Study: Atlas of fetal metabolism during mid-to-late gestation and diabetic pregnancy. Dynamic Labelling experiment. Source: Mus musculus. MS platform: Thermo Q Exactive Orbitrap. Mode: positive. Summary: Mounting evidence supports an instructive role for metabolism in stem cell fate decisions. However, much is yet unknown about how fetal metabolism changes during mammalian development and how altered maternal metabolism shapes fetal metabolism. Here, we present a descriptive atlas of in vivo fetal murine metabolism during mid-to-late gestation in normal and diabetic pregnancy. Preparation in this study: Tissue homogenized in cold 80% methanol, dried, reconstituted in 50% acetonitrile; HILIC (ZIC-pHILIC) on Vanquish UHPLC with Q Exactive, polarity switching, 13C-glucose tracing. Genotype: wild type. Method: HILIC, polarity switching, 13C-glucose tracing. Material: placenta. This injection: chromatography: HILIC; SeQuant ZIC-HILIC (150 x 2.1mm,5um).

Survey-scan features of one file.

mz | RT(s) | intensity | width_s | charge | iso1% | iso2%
195.016 | 474 | 4.8e4 | 10 | - | - | -
282.117 | 474 | 3.6e4 | 23 | - | - | -
112.115 | 474 | 3.1e4 | 38 | - | - | -
284.052 | 474 | 3.0e4 | 16 | - | - | -
301.126 | 474 | 2.2e4 | 13 | - | - | -
73.040 | 474 | 2.1e4 | 13 | - | - | -
249.998 | 474 | 2.0e4 | 20 | - | - | -
158.117 | 474 | 1.8e4 | 64 | - | - | -
171.005 | 474 | 1.8e4 | 23 | - | - | -
187.018 | 474 | 1.6e4 | 33 | - | - | -
270.099 | 474 | 9.4e3 | 22 | - | - | -
222.096 | 474 | 8.5e3 | 36 | - | - | -
405.008 | 477 | 8.7e4 | 17 | - | - | -
652.050 | 477 | 7.4e4 | 13 | - | - | -
168.065 | 477 | 7.2e4 | 23 | - | - | -
118.065 | 477 | 6.2e4 | 16 | - | - | -
134.081 | 477 | 3.7e4 | 26 | - | - | -
423.129 | 477 | 3.6e4 | 13 | - | - | -
100.051 | 477 | 3.2e4 | 16 | - | - | -
189.097 | 477 | 2.8e4 | 16 | - | - | -
546.200 | 477 | 2.6e4 | 49 | - | - | -
217.081 | 477 | 2.6e4 | 23 | - | - | -
290.019 | 477 | 2.2e4 | 20 | - | - | -
269.076 | 477 | 2.2e4 | 13 | - | - | -
118.056 | 477 | 2.1e4 | 13 | - | - | -
625.113 | 477 | 2.1e4 | 17 | - | - | -
426.989 | 477 | 2.0e4 | 10 | - | - | -
422.034 | 477 | 1.8e4 | 20 | - | - | -
72.056 | 477 | 1.8e4 | 16 | - | - | -
257.041 | 477 | 1.3e4 | 20 | - | - | -
144.065 | 480 | 9.0e4 | 27 | - | - | -
246.155 | 480 | 6.0e4 | 20 | - | - | -
771.086 | 480 | 5.9e4 | 20 | 1 | 18 | -
239.031 | 480 | 5.1e4 | 23 | - | - | -
637.134 | 480 | 4.4e4 | 13 | - | - | -
450.156 | 480 | 3.7e4 | 23 | - | - | -
457.167 | 480 | 3.2e4 | 20 | - | - | -
123.044 | 480 | 2.9e4 | 23 | - | - | -
126.055 | 480 | 2.2e4 | 30 | - | - | -
793.067 | 480 | 2.0e4 | 17 | - | - | -
274.091 | 480 | 1.4e4 | 17 | - | - | -
187.071 | 480 | 1.2e4 | 30 | - | - | -
122.096 | 480 | 1.2e4 | 260 | - | - | -
246.079 | 480 | 1.1e4 | 30 | - | - | -
96.045 | 480 | 7.6e3 | 26 | - | - | -
114.128 | 480 | 7.3e3 | 36 | - | - | -
306.047 | 480 | 7.2e3 | 16 | - | - | -
374.120 | 480 | 7.2e3 | 20 | - | - | -
248.159 | 484 | 4.8e4 | 23 | - | - | -
207.971 | 484 | 4.0e4 | 20 | - | - | -
179.982 | 484 | 2.5e4 | 26 | - | - | -
546.026 | 484 | 2.1e4 | 20 | - | - | -
375.094 | 484 | 2.0e4 | 30 | - | - | -
325.091 | 484 | 1.7e4 | 17 | - | - | -
293.083 | 484 | 1.4e4 | 13 | - | - | -
749.278 | 484 | 1.2e4 | 13 | - | - | -
364.992 | 484 | 1.1e4 | 23 | - | - | -
212.128 | 484 | 8.2e3 | 66 | - | - | -
228.123 | 484 | 5.9e3 | 63 | - | - | -
325.111 | 487 | 8.8e4 | 30 | 1 | 13 | -
375.042 | 487 | 7.0e4 | 13 | - | - | -
212.105 | 487 | 6.7e4 | 83 | - | - | -
235.091 | 487 | 5.3e4 | 27 | - | - | -
381.078 | 487 | 5.1e4 | 27 | 1 | 15 | -
262.102 | 487 | 4.8e4 | 23 | - | - | -
172.071 | 487 | 4.5e4 | 27 | - | - | -
296.063 | 487 | 4.4e4 | 13 | - | - | -
799.045 | 487 | 4.1e4 | 36 | - | - | -
242.078 | 487 | 3.2e4 | 20 | - | - | -
771.260 | 487 | 2.7e4 | 17 | - | - | -
221.076 | 487 | 2.7e4 | 26 | - | - | -
506.122 | 487 | 2.5e4 | 17 | - | - | -
799.135 | 487 | 2.5e4 | 33 | - | - | -
231.026 | 487 | 2.5e4 | 23 | - | - | -
319.160 | 487 | 2.3e4 | 20 | - | - | -
163.060 | 487 | 2.2e4 | 33 | - | - | -
142.031 | 487 | 2.1e4 | 13 | - | - | -
397.024 | 487 | 2.1e4 | 13 | - | - | -
342.138 | 487 | 2.0e4 | 20 | - | - | -
743.045 | 487 | 2.0e4 | 26 | - | - | -
798.681 | 487 | 1.7e4 | 36 | - | - | -
133.049 | 487 | 1.6e4 | 20 | - | - | -
484.140 | 487 | 1.6e4 | 17 | - | - | -
799.318 | 487 | 1.3e4 | 33 | - | - | -
244.092 | 487 | 1.3e4 | 16 | - | - | -
732.123 | 487 | 9.4e3 | 26 | - | - | -
124.039 | 487 | 9.3e3 | 325 | - | - | -
212.058 | 487 | 9.1e3 | 60 | - | - | -
292.113 | 487 | 7.5e3 | 17 | - | - | -
234.088 | 487 | 7.2e3 | 23 | - | - | -
115.039 | 487 | 6.9e3 | 26 | - | - | -
749.105 | 490 | 9.0e4 | 20 | - | - | -
212.086 | 490 | 8.4e4 | 59 | - | - | -
100.112 | 490 | 7.4e4 | 39 | - | - | -
182.057 | 490 | 4.5e4 | 17 | - | - | -
276.165 | 490 | 3.7e4 | 30 | - | - | -
180.086 | 490 | 3.1e4 | 23 | - | - | -
890.124 | 490 | 2.9e4 | 17 | - | - | -
591.035 | 490 | 2.7e4 | 23 | - | - | -
142.020 | 490 | 2.5e4 | 23 | - | - | -
878.649 | 490 | 2.1e4 | 26 | - | - | -
912.105 | 490 | 1.9e4 | 17 | - | - | -
272.087 | 490 | 1.6e4 | 23 | - | - | -
248.087 | 490 | 1.5e4 | 19 | - | - | -
241.985 | 490 | 7.8e3 | 36 | - | - | -
130.159 | 494 | 6.8e4 | 23 | - | - | -
308.090 | 494 | 6.6e4 | 73 | - | - | -
205.034 | 494 | 4.8e4 | 26 | - | - | -
798.953 | 494 | 4.2e4 | 33 | - | - | -
798.772 | 494 | 4.2e4 | 36 | - | - | -
298.096 | 494 | 3.9e4 | 23 | - | - | -
810.686 | 494 | 2.7e4 | 16 | - | - | -
878.750 | 494 | 2.1e4 | 23 | - | - | -
878.547 | 494 | 1.7e4 | 30 | - | - | -
756.170 | 494 | 1.5e4 | 17 | - | - | -
976.052 | 494 | 1.3e4 | 23 | - | - | -
976.163 | 494 | 1.3e4 | 43 | - | - | -
212.074 | 494 | 9.3e3 | 36 | - | - | -
810.958 | 494 | 8.8e3 | 33 | - | - | -
465.076 | 494 | 6.1e3 | 23 | - | - | -
511.684 | 494 | 5.4e3 | 16 | - | - | -
335.072 | 497 | 8.5e4 | 26 | 1 | 10 | -
424.063 | 497 | 8.4e4 | 20 | - | - | -
446.044 | 497 | 6.0e4 | 23 | - | - | -
268.102 | 497 | 4.9e4 | 19 | - | - | -
732.458 | 497 | 4.5e4 | 33 | - | - | -
245.073 | 497 | 4.1e4 | 19 | - | - | -
148.071 | 497 | 3.8e4 | 16 | - | - | -
798.862 | 497 | 3.8e4 | 33 | - | - | -
161.992 | 497 | 3.7e4 | 26 | - | - | -
220.003 | 497 | 3.6e4 | 26 | - | - | -
732.290 | 497 | 2.9e4 | 19 | 3 | 95 | -
468.026 | 497 | 2.9e4 | 26 | - | - | -
710.071 | 497 | 2.7e4 | 20 | - | - | -
810.504 | 497 | 2.7e4 | 26 | - | - | -
587.063 | 497 | 2.6e4 | 13 | - | - | -
223.074 | 497 | 2.4e4 | 16 | - | - | -
743.129 | 497 | 2.4e4 | 23 | - | - | -
212.108 | 497 | 2.3e4 | 113 | - | - | -
565.081 | 497 | 2.3e4 | 13 | - | - | -
143.023 | 497 | 2.0e4 | 20 | - | - | -
810.595 | 497 | 1.9e4 | 50 | - | - | -
732.053 | 497 | 1.9e4 | 20 | - | - | -
732.791 | 497 | 1.8e4 | 23 | - | - | -
976.276 | 497 | 1.7e4 | 16 | - | - | -
230.186 | 497 | 1.6e4 | 16 | - | - | -
343.010 | 497 | 1.4e4 | 26 | - | - | -
810.776 | 497 | 1.3e4 | 36 | - | - | -
609.045 | 497 | 1.1e4 | 16 | - | - | -
891.354 | 497 | 9.6e3 | 16 | - | - | -
320.217 | 497 | 9.1e3 | 13 | - | - | -
675.959 | 497 | 7.2e3 | 20 | - | - | -
613.017 | 497 | 7.2e3 | 16 | - | - | -
528.190 | 497 | 6.1e3 | 19 | - | - | -
327.008 | 500 | 7.3e4 | 30 | - | - | -
349.053 | 500 | 6.5e4 | 23 | - | - | -
262.138 | 500 | 4.1e4 | 23 | - | - | -
639.121 | 500 | 2.9e4 | 23 | - | - | -
253.007 | 500 | 2.8e4 | 33 | - | - | -
732.207 | 500 | 1.9e4 | 16 | 2 | 122 | -
878.849 | 500 | 1.8e4 | 30 | - | - | -
112.108 | 500 | 1.5e4 | 23 | - | - | -
810.412 | 500 | 1.5e4 | 33 | - | - | -
212.111 | 500 | 1.4e4 | 43 | - | - | -
371.034 | 500 | 1.4e4 | 19 | - | - | -
439.141 | 500 | 1.3e4 | 13 | - | - | -
451.020 | 500 | 1.3e4 | 23 | - | - | -
335.134 | 500 | 1.3e4 | 19 | - | - | -
201.964 | 500 | 1.1e4 | 33 | - | - | -
290.083 | 500 | 1.0e4 | 23 | - | - | -
976.498 | 500 | 8.9e3 | 39 | - | - | -
247.093 | 500 | 7.8e3 | 20 | - | - | -
304.160 | 503 | 3.5e4 | 30 | - | - | -
422.223 | 503 | 2.9e4 | 16 | - | - | -
275.170 | 503 | 2.9e4 | 13 | - | - | -
348.990 | 503 | 2.8e4 | 30 | - | - | -
770.277 | 503 | 2.2e4 | 23 | - | - | -
799.226 | 503 | 1.9e4 | 33 | - | - | -
810.320 | 503 | 1.5e4 | 43 | - | - | -
878.447 | 503 | 1.5e4 | 26 | 2 | 75 | -
976.387 | 503 | 1.5e4 | 30 | - | - | -
891.454 | 503 | 1.1e4 | 46 | - | - | -
742.961 | 503 | 1.1e4 | 50 | 3 | 113 | -
303.176 | 503 | 1.1e4 | 30 | - | - | -
810.228 | 503 | 8.8e3 | 13 | - | - | -
444.958 | 503 | 8.1e3 | 13 | - | - | -
282.579 | 503 | 7.2e3 | 13 | - | - | -
219.047 | 503 | 5.2e3 | 53 | - | - | -
748.295 | 507 | 5.2e4 | 23 | 1 | 22 | -
147.112 | 507 | 4.7e4 | 23 | - | - | -
152.070 | 507 | 4.1e4 | 13 | - | - | -
305.948 | 507 | 3.6e4 | 26 | - | - | -
124.937 | 507 | 2.9e4 | 50 | - | - | -
283.966 | 507 | 2.6e4 | 23 | - | - | -
732.373 | 507 | 2.5e4 | 43 | - | - | -
234.144 | 507 | 2.4e4 | 33 | - | - | -
110.060 | 507 | 2.3e4 | 26 | - | - | -
357.054 | 507 | 1.5e4 | 20 | - | - | -
482.196 | 507 | 1.2e4 | 20 | - | - | -
446.018 | 507 | 1.2e4 | 20 | - | - | -
